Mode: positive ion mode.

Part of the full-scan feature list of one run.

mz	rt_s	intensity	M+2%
184.980	190	6.1e0	-
115.965	190	1.1e1	-
169.970	190	1.0e1	-
112.019	190	8.4e0	-
112.958	191	6.5e0	-
186.952	191	3.0e1	-
146.062	192	2.6e1	-
157.998	192	3.3e1	-
115.974	193	1.0e1	-
130.067	193	8.1e0	-
158.002	193	3.4e1	-
249.067	194	2.1e1	-
145.930	194	1.5e1	-
113.062	194	1.4e1	-
376.149	194	1.1e1	-
267.123	195	1.1e1	-
169.966	195	7.1e0	-
562.206	196	3.0e1	-
116.976	196	8.1e0	-
111.988	197	1.7e1	-
110.018	198	1.0e1	-
117.940	198	7.1e0	-
112.963	198	1.2e1	-
128.952	199	3.7e1	-
112.020	199	1.2e1	-
114.974	201	9.1e0	-
141.960	201	3.8e1	-
110.022	202	1.1e1	-
102.018	203	2.1e1	-
599.117	204	2.6e1	-
158.000	206	3.9e1	-
115.970	206	1.1e1	-
141.961	207	4.2e1	-
111.022	207	2.8e1	-
186.955	208	3.1e1	-
110.021	208	1.2e1	-
102.095	209	7.6e0	-
130.969	210	5.1e1	-
158.002	210	4.6e1	-
611.103	210	3.6e1	-
112.967	210	1.1e1	-
100.509	212	1.0e1	-
111.024	213	2.6e1	-
334.012	213	2.4e1	-
171.996	214	9.9e0	-
102.020	215	1.4e1	-
295.111	216	1.5e1	-
619.054	216	1.2e1	-
112.016	216	9.5e0	-
613.095	216	5.3e1	-
635.010	216	3.1e1	-
1162.189	216	2.6e1	-
437.153	216	1.6e1	-
130.011	216	1.6e1	-
608.054	217	3.5e1	-
597.089	217	2.0e1	-
110.021	217	1.2e1	-
318.523	217	9.1e0	-
610.059	217	7.1e0	-
579.091	217	4.6e1	-
117.936	217	8.2e0	-
436.147	218	5.5e1	-
130.163	218	1.8e1	-
438.154	218	2.7e1	-
100.512	218	6.1e0	-
128.952	219	5.1e1	-
169.979	219	1.0e1	-
467.086	220	3.2e1	-
130.007	221	1.6e1	-
147.046	221	1.4e1	-
125.962	221	6.5e0	-
142.963	222	6.1e0	-
130.970	222	5.1e1	-
102.016	222	1.7e1	-
171.985	222	8.1e0	-
128.955	223	4.3e1	-
159.961	223	9.5e0	-
139.967	223	6.5e0	-
139.026	223	6.4e0	-
159.970	224	1.1e1	-
126.966	225	6.1e0	-
100.513	226	8.6e0	-
265.144	227	4.3e1	-
115.971	227	8.8e0	-
723.994	227	2.0e1	-
684.009	227	1.3e1	-
597.093	228	5.4e1	-
564.105	228	4.9e1	-
582.821	228	4.4e1	-
406.137	228	4.3e1	-
609.547	228	1.6e1	-
680.004	228	6.2e1	-
634.010	228	5.6e1	-
635.020	228	5.3e1	-
1217.102	228	2.8e1	-
293.102	228	2.3e1	-
588.289	228	7.1e0	-
924.034	229	1.9e1	-
130.009	229	1.7e1	-
112.020	229	1.0e1	-
